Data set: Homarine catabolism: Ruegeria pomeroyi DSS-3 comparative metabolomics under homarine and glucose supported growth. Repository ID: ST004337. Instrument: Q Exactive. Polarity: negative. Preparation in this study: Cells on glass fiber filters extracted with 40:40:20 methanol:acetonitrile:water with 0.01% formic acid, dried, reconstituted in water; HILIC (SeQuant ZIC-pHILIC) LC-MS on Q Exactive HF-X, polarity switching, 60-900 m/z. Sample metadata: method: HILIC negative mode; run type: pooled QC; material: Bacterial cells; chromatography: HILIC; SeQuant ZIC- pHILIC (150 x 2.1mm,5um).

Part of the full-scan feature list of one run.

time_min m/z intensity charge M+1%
19.02 81.0445 2.6e5 - -
19.02 61.0167 2.1e5 - -
19.04 96.9588 2.5e5 - -
19.05 82.0285 1.6e5 - -
19.05 120.0555 1.2e5 - -
19.05 82.0397 9.9e4 - -
19.06 90.9700 3.2e5 - -
19.07 112.9843 1.7e5 - -
19.07 98.0234 1.5e5 - -
19.08 61.0171 1.7e5 - -
19.08 80.9639 1.3e5 - -
19.08 132.0555 2.0e5 - -
19.09 61.0164 1.5e5 - -
19.11 90.9700 3.4e5 - -
19.11 132.0556 2.7e5 - -
19.11 122.0347 1.3e5 - -
19.11 133.0508 9.1e4 - -
19.12 96.9588 2.4e5 - -
19.12 76.9687 2.0e5 - -
19.13 66.0084 9.2e4 - -
19.13 214.0810 8.1e4 - -
19.13 61.0173 1.2e5 - -
19.16 81.0445 2.7e5 - -
19.16 96.9684 1.3e5 - -
19.16 131.0352 1.3e5 - -
19.16 101.0231 7.1e4 - -
19.16 143.9145 6.9e4 - -
19.19 61.0173 7.6e4 - -
19.20 61.0166 9.1e4 - -
19.20 81.0445 2.7e5 - -
19.24 90.9700 3.2e5 - -
19.25 96.9588 2.4e5 - -
19.26 91.0289 2.6e5 1 8
19.27 61.0170 1.4e5 - -
19.27 81.0445 2.9e5 - -
19.28 61.0164 1.3e5 - -
19.29 122.0347 1.2e5 - -
19.29 96.9588 2.4e5 - -
19.30 80.9639 1.4e5 - -
19.30 214.0811 6.2e4 - -
19.32 112.9843 1.7e5 - -
19.32 121.0395 6.7e4 - -
19.34 90.9700 3.4e5 - -
19.34 91.0288 2.4e5 - -
19.34 68.0129 1.5e5 - -
19.34 122.0347 1.3e5 - -
19.34 61.0166 1.7e5 - -
19.35 91.0288 2.3e5 - -
19.38 61.0172 1.3e5 - -
19.39 61.0165 1.9e5 - -
19.39 99.9245 7.5e4 - -
19.42 95.9789 1.3e5 - -
19.43 122.0347 9.1e4 - -
19.43 198.9535 9.0e4 - -
19.43 61.0162 5.5e4 - -
19.44 124.0504 7.7e4 - -
19.46 61.0166 1.5e5 - -
19.46 61.0171 1.2e5 - -
19.49 98.0234 1.4e5 - -
19.49 96.9589 2.0e5 - -
19.50 61.0166 1.1e5 - -
19.51 91.0289 2.6e5 - -
19.51 76.9687 1.9e5 - -
19.51 80.9639 1.5e5 - -
19.51 105.0445 1.2e5 - -
19.51 92.0492 6.5e4 - -
19.51 81.0445 2.7e5 - -
19.51 115.0752 1.1e5 - -
19.53 100.9843 8.5e4 - -
19.54 61.0174 1.2e5 - -
19.54 96.9762 8.9e4 - -
19.55 61.0006 7.7e4 - -
19.55 76.9687 1.9e5 - -
19.56 214.0801 7.4e4 - -
19.57 122.0347 1.2e5 - -
19.57 61.0164 1.4e5 - -
19.58 61.0167 1.9e5 - -
19.59 75.0075 1.2e5 - -
19.60 98.0234 1.5e5 - -
19.60 114.0184 5.5e4 - -
19.61 61.0167 1.8e5 - -
19.62 105.0445 1.7e5 - -
19.62 132.0556 3.4e5 - -
19.62 91.0289 3.1e5 - -
19.62 122.0347 1.6e5 - -
19.62 121.0507 1.3e5 - -
19.62 107.0431 9.7e4 1 10
19.62 157.0509 9.6e4 - -
19.63 118.0398 1.2e5 - -
19.63 112.9843 1.6e5 - -
19.64 96.9588 2.1e5 - -
19.65 81.0445 2.9e5 - -
19.65 97.0394 8.8e4 - -
19.65 65.9972 7.2e4 - -
19.66 124.0504 1.3e5 - -
19.66 82.0398 1.2e5 - -
19.66 61.0164 1.8e5 - -
19.67 68.0129 2.0e5 - -
19.67 82.0285 1.8e5 - -
19.67 92.0241 1.8e5 - -
